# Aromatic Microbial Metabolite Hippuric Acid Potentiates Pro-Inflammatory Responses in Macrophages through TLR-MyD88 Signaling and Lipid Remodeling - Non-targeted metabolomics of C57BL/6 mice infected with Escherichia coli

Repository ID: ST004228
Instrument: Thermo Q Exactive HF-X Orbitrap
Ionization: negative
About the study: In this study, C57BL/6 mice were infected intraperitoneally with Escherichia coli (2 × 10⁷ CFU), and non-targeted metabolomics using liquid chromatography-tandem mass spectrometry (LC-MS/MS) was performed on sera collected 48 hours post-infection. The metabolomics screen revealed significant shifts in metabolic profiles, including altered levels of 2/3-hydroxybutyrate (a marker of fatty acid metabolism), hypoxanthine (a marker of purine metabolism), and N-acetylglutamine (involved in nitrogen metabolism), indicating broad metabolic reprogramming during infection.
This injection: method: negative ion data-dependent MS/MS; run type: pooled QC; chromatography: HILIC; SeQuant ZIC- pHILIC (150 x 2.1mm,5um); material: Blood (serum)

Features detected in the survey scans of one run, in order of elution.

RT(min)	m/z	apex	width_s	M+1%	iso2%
8.50	299.0540	3.4e5	8	-	-
8.51	79.9574	5.3e6	4	-	-
8.51	143.0350	3.8e6	5	-	-
8.51	271.0043	2.7e6	17	4	9
8.51	123.0616	1.1e6	9	-	-
8.54	195.0511	5.0e6	8	-	-
8.54	87.0088	2.8e6	10	-	-
8.55	84.0091	2.9e6	10	-	-
8.55	124.0017	7.7e5	6	-	-
8.57	306.0751	3.6e5	17	-	-
8.58	81.9532	4.7e5	7	-	-
8.59	499.0523	1.4e6	11	-	-
8.59	124.4103	1.3e6	6	-	-
8.59	123.6064	1.3e6	6	-	-
8.59	223.9328	1.3e6	12	-	-
8.59	624.0674	5.8e5	11	-	-
8.61	143.0350	4.3e6	5	-	-
8.61	125.0067	3.5e6	14	-	-
8.61	219.1756	3.5e6	23	-	-
8.61	111.9472	1.9e6	15	-	-
8.61	225.0618	3.7e5	26	-	-
8.62	87.0088	2.4e6	4	5	-
8.62	117.0193	8.2e5	35	-	-
8.62	81.9532	5.2e5	8	-	-
8.62	80.9652	3.5e5	28	-	-
8.62	501.0480	3.2e5	10	-	-
8.63	127.0063	4.5e5	12	-	-
8.63	749.0828	3.4e5	11	24	-
8.65	106.9809	4.9e5	12	-	-
8.65	226.0488	4.2e5	9	-	-
8.66	84.0091	3.0e6	3	-	-
8.66	171.0065	3.0e6	9	4	-
8.66	85.0295	2.4e6	12	-	-
8.66	318.0962	2.2e6	10	9	-
8.66	256.0958	1.8e6	10	-	-
8.66	197.0222	1.3e6	9	-	-
8.66	328.1170	6.3e5	10	-	-
8.67	381.1107	2.9e6	10	-	-
8.67	242.0801	1.7e6	10	10	-
8.67	125.0044	1.5e6	13	-	-
8.67	96.9774	7.4e5	104	-	-
8.69	88.0404	2.1e6	3	-	-
8.69	492.1208	6.2e5	18	-	-
8.69	78.9591	4.6e5	11	-	-
8.69	436.1594	4.4e5	10	20	-
8.70	123.9965	9.9e5	4	-	-
8.70	99.0088	6.6e5	22	-	-
8.70	124.0332	3.5e5	16	-	-
8.72	119.0350	4.3e6	22	-	-
8.72	219.1756	3.6e6	16	-	-
8.72	125.0176	2.1e6	3	-	-
8.72	382.0486	4.7e5	9	-	-
8.72	102.0278	4.1e5	16	-	-
8.73	143.0350	5.2e6	15	6	-
8.73	117.9287	3.1e6	15	-	-
8.73	130.0509	1.9e6	6	-	-
8.73	72.9931	1.7e6	28	-	-
8.73	143.1077	1.7e6	38	-	-
8.73	360.1233	1.2e6	14	21	-
8.73	112.0166	8.0e5	26	-	-
8.73	119.9761	6.2e5	19	-	-
8.74	87.0088	3.6e6	18	-	-
8.74	215.0330	3.1e6	10	-	-
8.74	85.0295	2.6e6	9	-	-
8.74	125.0242	6.3e5	26	-	-
8.74	162.0489	5.2e5	27	-	-
8.74	353.0963	4.8e5	7	-	-
8.74	296.9665	4.4e5	14	-	-
8.76	131.0349	2.3e6	28	-	-
8.76	149.0455	1.2e6	26	-	-
8.76	75.0088	1.1e6	42	-	-
8.76	98.0070	5.1e5	8	-	-
8.76	387.1656	3.7e5	7	-	-
8.77	79.9573	3.5e6	6	-	-
8.77	93.0346	3.3e6	8	-	-
8.77	130.0510	2.0e6	4	-	-
8.77	383.1007	1.1e6	16	14	-
8.77	548.1731	7.3e5	12	-	-
8.77	99.0088	7.3e5	8	-	-
8.77	277.0590	7.2e5	10	-	-
8.77	228.0815	6.8e5	11	-	-
8.77	307.1150	4.3e5	9	-	-
8.77	555.1552	3.6e5	13	-	-
8.77	605.1755	3.3e5	12	-	-
8.79	84.0091	3.2e6	13	-	-
8.79	157.1234	1.8e6	21	-	-
8.79	310.1153	6.6e5	9	11	-
8.79	83.0139	5.1e5	12	-	-
8.80	125.0178	3.5e6	7	6	-
8.80	202.0722	1.2e6	8	12	-
8.81	368.1089	3.7e6	12	-	-
8.81	547.1697	3.1e6	13	-	-
8.81	129.0193	1.6e6	11	-	-
8.81	367.1112	8.0e5	15	-	-
8.81	546.1736	7.3e5	13	-	-
8.81	196.0544	5.1e5	15	-	-
8.81	261.0383	3.6e5	18	-	-
8.83	191.0199	2.4e6	16	-	-
8.83	283.1139	2.2e6	9	10	-
8.83	267.0724	5.7e5	9	-	-
8.83	92.0475	4.5e5	10	-	-
8.83	212.0654	3.4e5	12	-	-
8.84	147.0299	2.5e6	5	-	-
8.84	112.0516	7.3e5	11	-	-
8.84	261.1319	4.0e5	9	-	-
8.84	392.2017	3.2e5	8	-	-
8.85	126.0032	2.3e6	5	-	-
8.85	309.1096	7.9e5	9	-	-
8.85	261.9788	4.3e5	3	-	-
8.87	105.9894	3.1e6	7	-	-
8.87	157.1234	1.5e6	7	-	-
8.87	445.0833	6.7e5	11	-	-
8.87	282.0336	3.2e5	13	-	-
8.88	138.0197	2.1e6	4	-	-
8.88	283.0301	1.3e6	10	7	-
8.88	341.1503	7.0e5	11	-	-
8.90	288.0762	8.7e5	6	-	-
8.90	111.0088	3.9e5	26	-	-
8.90	360.0114	3.8e5	10	-	-
8.91	361.0077	1.6e6	10	10	9
8.91	108.0125	8.2e5	8	-	-
8.91	379.0695	3.7e5	8	-	-
8.93	191.0199	3.6e6	9	5	-
8.93	147.0299	3.6e6	12	5	-
8.93	84.0091	3.3e6	4	-	-
8.93	272.8836	2.7e6	4	-	-
8.93	129.0194	2.5e6	7	-	-
8.93	195.9059	2.5e6	4	8	-
8.93	96.9698	1.4e6	5	-	-
8.93	76.9701	1.0e6	11	-	-
8.93	209.0305	7.4e5	17	-	-
8.94	382.9557	3.4e5	7	23	-
8.96	124.0073	3.2e6	6	-	-
8.96	192.9115	8.7e5	9	-	-
8.96	172.9580	3.6e5	15	-	-
8.96	196.9029	3.1e5	9	-	-
8.97	272.8836	4.0e6	5	-	-
8.97	228.9448	4.1e5	7	-	-
8.97	290.9453	3.3e5	8	-	-
8.99	286.0606	3.9e6	10	9	3
8.99	84.0091	3.5e6	16	-	-
8.99	93.0346	3.4e6	17	-	-
8.99	105.9895	3.1e6	4	-	-
8.99	127.0513	2.1e6	4	-	-
8.99	115.9208	2.0e6	4	-	-
8.99	166.0180	1.0e6	10	-	-
8.99	325.1256	9.7e5	10	11	-
8.99	273.8835	7.8e5	6	-	-
8.99	175.0249	6.6e5	13	-	-
8.99	350.8609	4.7e5	8	-	-
9.00	147.0299	2.7e6	17	-	-
9.00	710.8185	1.0e6	10	70	-
9.02	217.0832	1.3e6	9	7	-
9.02	182.9868	9.5e5	3	-	-
9.02	473.5424	4.8e5	9	68	-
9.03	138.0197	2.2e6	34	-	-
9.03	87.0088	1.7e6	13	-	-
9.03	157.1234	1.6e6	13	-	-
9.03	146.0458	1.5e6	4	-	-
9.03	76.9701	1.0e6	6	-	-
9.03	286.0031	6.1e5	14	-	-
9.04	324.0940	3.9e6	9	11	-
9.04	145.0586	1.0e6	6	-	-
9.04	145.0575	6.1e5	7	-	-
9.04	230.0397	4.2e5	11	-	-
9.04	145.0473	3.3e5	4	-	-
9.06	115.0765	1.1e6	18	-	-
9.06	75.0088	8.7e5	30	-	-
9.06	152.0597	8.7e5	3	-	-
9.06	100.9336	5.5e5	5	-	-
9.06	319.0274	4.4e5	12	-	-
9.06	306.0769	3.4e5	11	-	-
9.07	115.9208	5.4e6	5	-	-
9.07	174.9568	1.8e6	8	-	-
9.07	124.0404	6.9e5	86	-	-
9.07	145.5715	4.7e5	5	-	-
9.07	144.5549	4.6e5	6	-	-
9.09	313.1134	3.8e6	9	10	-
9.09	244.9874	2.2e6	10	6	4
9.09	200.9975	2.0e6	10	4	4
9.09	291.1314	2.0e6	7	9	-
9.09	182.9868	1.8e6	9	4	-
9.09	493.1208	4.7e5	8	-	-
9.10	188.0566	4.3e6	9	7	-
9.10	208.0576	5.9e5	10	-	-
9.10	101.0720	5.5e5	9	-	-
9.10	116.9209	5.4e5	9	-	-
9.10	356.1501	5.4e5	11	14	-
9.10	125.0357	4.2e5	9	-	-
9.10	340.0677	3.6e5	10	-	-
9.10	107.0251	3.1e5	9	-	-
9.12	131.0462	1.9e6	4	-	-
9.12	132.9235	1.1e6	11	-	-
9.12	167.0439	9.0e5	16	-	-
9.12	131.0009	5.4e5	7	-	-
9.13	128.0354	5.3e6	10	4	-
9.13	263.0094	1.2e6	8	5	-
9.15	147.0491	2.1e6	5	3	-
9.15	314.0975	1.1e6	7	10	-
9.15	336.8987	3.1e5	17	25	-
9.16	152.0597	5.2e6	9	-	-
9.16	147.0429	3.7e6	9	5	-
9.16	102.0561	2.8e6	10	-	-
9.16	174.9568	1.9e6	20	-	-
9.16	151.0627	1.6e6	8	-	-
9.16	161.9137	8.1e5	26	-	-
9.18	131.0463	4.7e6	4	-	-
9.18	245.9714	2.0e6	7	3	-
9.18	76.9701	9.5e5	5	-	-
9.19	183.9709	9.8e5	7	-	-
9.19	201.9815	5.0e5	7	-	-
9.19	103.9990	4.2e5	128	-	-
9.19	215.9608	3.9e5	6	-	-
9.19	315.0815	3.2e5	6	-	-
9.21	105.9895	3.0e6	10	-	-
9.21	173.0569	7.5e5	9	-	-
9.21	155.0351	5.6e5	8	-	-
9.21	78.9591	5.0e5	29	-	-
9.21	235.9539	4.3e5	6	-	-
9.21	168.0279	3.5e5	8	-	-
9.22	143.1079	1.6e6	19	-	-
9.22	157.1235	1.6e6	16	-	-
9.22	101.0245	1.4e6	9	-	-
9.22	247.0939	7.2e5	8	8	-
9.22	113.0357	3.4e5	9	-	-
9.23	84.0092	3.4e6	4	-	-
9.23	158.9521	1.4e6	4	-	-
9.23	198.9545	3.2e5	53	-	-
9.25	93.0346	3.3e6	10	-	-
9.25	181.9003	2.0e6	4	-	-
9.25	121.0295	1.3e6	7	-	-
9.25	118.9182	8.5e5	9	-	-
9.25	274.8809	4.0e5	8	-	-
9.26	166.0544	2.2e6	14	-	-
9.26	76.9701	1.0e6	7	-	-
9.28	896.9074	3.4e5	8	84	-
9.29	260.0237	7.4e5	11	-	-
9.31	181.9002	4.0e6	4	-	-
9.31	174.0409	2.5e6	4	-	-
9.31	96.9698	1.4e6	6	-	-
9.31	121.0295	1.2e6	3	-	-
9.31	147.0300	1.2e6	5	-	-
9.31	340.9034	3.6e5	14	-	-
9.32	262.8149	5.3e5	7	21	-
9.34	162.9569	4.2e6	8	-	-
9.34	194.8795	4.0e6	7	-	-
9.34	158.9522	3.6e6	6	-	-
9.34	222.9237	3.2e6	8	-	-
9.34	280.8256	9.8e5	8	23	6
9.34	282.8905	9.5e5	8	-	-
9.34	204.9131	9.1e5	8	-	-
9.34	259.8775	9.0e5	12	11	-
9.34	143.9704	7.5e5	12	19	-
9.34	322.8491	6.2e5	6	16	-
9.34	195.8795	3.8e5	12	-	-
9.34	326.8976	3.6e5	9	-	-
9.34	212.8901	3.3e5	12	-	-
9.35	181.9003	4.3e6	7	-	-
9.35	93.0346	3.5e6	22	-	-
9.35	162.8895	2.1e6	12	-	-
9.35	178.9057	1.9e6	11	-	-
9.35	121.0295	1.4e6	84	-	-
9.35	96.9698	1.3e6	4	-	-
9.35	182.8984	1.1e6	11	5	-
9.35	76.9701	9.6e5	4	-	-
9.35	184.9387	8.5e5	9	-	-
9.35	286.8952	4.9e5	6	-	-
9.35	256.8832	3.3e5	11	-	-
9.37	160.0617	5.7e6	5	6	-
9.37	161.0457	4.8e6	4	-	-
9.37	219.1757	3.6e6	26	-	-
9.37	214.0489	2.4e6	9	5	-
9.37	104.0354	1.1e6	3	-	-
9.37	95.9802	9.0e5	51	-	-
9.37	203.9161	5.2e5	12	-	-
9.37	292.0630	3.8e5	12	-	-
9.38	84.0092	3.7e6	11	-	-
9.38	240.8671	1.1e6	12	-	-
9.40	236.9297	1.8e6	13	-	-
9.40	336.8551	1.5e6	12	18	8
9.40	182.9042	4.2e5	12	-	-
9.40	258.9920	3.2e5	12	-	-
9.40	130.0509	3.1e5	10	-	-
9.41	132.0303	3.0e6	3	-	-
9.41	147.0300	2.1e6	12	-	-
9.41	115.0401	1.1e6	11	-	-
9.41	160.0334	7.5e5	7	16	-
9.41	296.8964	3.5e5	13	-	-
9.43	76.9701	9.6e5	12	-	-
9.43	87.0452	9.0e5	107	-	-
9.43	283.1051	5.6e5	8	12	-
9.43	273.9664	3.7e5	11	-	-
9.44	131.0350	1.9e6	9	5	-
9.44	115.9207	1.3e6	4	-	-
9.44	225.0996	1.1e6	8	8	-
9.44	88.0405	9.2e5	18	-	-
9.44	258.9554	6.0e5	9	-	-
9.46	104.0354	4.8e6	9	3	-
9.46	166.0544	2.0e6	9	-	-
9.46	157.1235	1.6e6	9	-	-
9.46	108.0424	5.6e5	8	-	-
9.46	142.0510	4.9e5	22	-	-
9.46	300.0493	3.9e5	9	-	-
9.47	195.9060	3.7e6	8	9	2
9.47	224.0237	3.5e6	4	-	-
9.47	137.0407	2.9e6	4	-	-
9.47	74.0248	1.5e6	9	-	-
9.47	143.1078	1.5e6	5	-	-
9.47	326.9375	4.5e5	9	-	-
9.49	105.9894	3.1e6	6	-	-
9.49	171.0065	2.8e6	4	-	-
9.49	115.9208	1.9e6	5	-	-
9.49	133.0273	1.2e6	11	-	-
9.49	88.0404	1.2e6	7	-	-
9.49	235.9538	7.0e5	10	-	-
9.49	196.9029	4.1e5	43	-	-
9.49	196.9047	3.3e5	17	-	-
9.49	382.1011	3.2e5	7	-	-
9.50	545.5678	3.0e6	9	71	-
9.50	136.0437	1.8e6	11	-	-
9.50	408.9238	1.6e6	10	46	-
9.50	192.9116	1.2e6	36	-	-
9.50	231.9557	6.0e5	9	-	-
9.50	133.0335	4.4e5	11	17	-
9.52	117.0193	3.1e6	3	-	-
9.52	174.0885	2.1e6	3	-	-
9.52	409.1745	1.4e6	10	-	-
9.52	131.0826	1.2e6	3	-	-
9.52	124.0074	6.9e5	9	-	-
9.53	103.0037	3.6e6	14	3	-
9.53	260.9710	8.0e5	10	-	-
9.55	166.0544	2.0e6	12	-	-
9.55	205.9607	5.7e5	11	-	-
9.56	84.0091	3.6e6	12	-	-
9.56	270.9320	2.8e6	9	3	7
9.56	138.0197	2.1e6	4	-	-
9.56	174.9568	1.7e6	4	-	-
9.56	89.0245	1.7e6	7	-	-
9.56	96.9698	1.4e6	11	-	-
9.57	105.9894	2.8e6	7	-	-
9.57	511.8849	3.5e5	7	66	-
9.59	768.3324	8.5e5	9	89	-
9.59	75.0088	6.9e5	27	-	-
9.60	219.1757	3.2e6	9	-	-
9.60	143.1078	1.5e6	17	-	-
9.62	274.1049	5.9e6	7	11	1
9.62	99.0088	1.4e6	4	6	-
9.62	203.0675	1.0e6	8	-	-
9.62	76.9701	9.6e5	16	-	-
9.62	296.0866	3.5e5	9	-	-
9.63	157.1234	1.7e6	8	-	-
9.63	101.0608	1.1e6	72	-	-
9.63	349.1846	4.0e5	7	16	-
9.63	185.0569	3.5e5	7	-	-
9.63	237.0843	3.2e5	10	-	-
9.65	73.0295	2.9e6	6	-	-
9.65	138.0197	2.2e6	5	-	-
9.65	115.0765	1.1e6	32	-	-
9.65	274.0140	3.4e5	10	-	-
9.66	229.0121	1.4e6	8	6	-
9.66	175.0249	9.6e5	9	5	-
9.66	196.0704	4.9e5	11	-	-
9.66	303.1313	3.1e5	8	-	-
9.68	99.0088	1.6e6	5	5	-
9.69	174.9567	2.1e6	9	-	-
9.69	96.9697	2.0e6	8	-	-
9.69	216.9448	1.7e6	10	3	3
9.69	78.9591	6.6e5	3	-	-
9.71	195.9060	3.0e6	16	-	-
9.71	117.9287	2.3e6	13	-	-
9.71	350.8610	1.1e6	43	-	-
9.71	274.8812	4.0e5	32	-	-
9.72	89.0245	1.7e6	12	-	-
9.72	253.0503	1.3e6	8	7	6
9.72	273.8835	1.2e6	41	-	-
9.72	261.0077	7.3e5	12	-	-
9.72	172.9580	6.2e5	29	-	-
9.74	105.9895	3.1e6	12	-	-
9.74	129.0194	2.7e6	4	5	-
9.74	268.9164	1.3e6	7	-	-
9.74	114.9341	9.6e5	46	-	-
9.74	156.9462	5.3e5	76	-	-
9.75	84.0091	3.7e6	14	-	-
9.75	138.0197	2.1e6	28	-	-
9.75	166.0544	2.0e6	29	-	-
9.75	168.9909	1.0e6	9	-	-
9.75	328.9813	4.7e5	9	-	-
9.77	219.1756	3.4e6	10	-	-
9.77	118.9182	1.0e6	46	-	-
9.77	103.0401	6.0e5	11	-	-
9.78	246.9554	2.1e6	8	4	3
9.78	174.9568	2.0e6	5	-	-
9.78	85.0296	5.7e5	12	-	-
9.80	145.0143	1.9e6	3	-	-
9.83	219.1757	3.3e6	14	-	-
9.84	272.8836	5.2e6	16	-	-
9.84	193.0356	2.0e6	16	7	-
9.84	174.9568	2.0e6	4	-	-
9.84	143.1078	1.4e6	4	-	-
9.84	233.0782	6.7e5	8	-	-
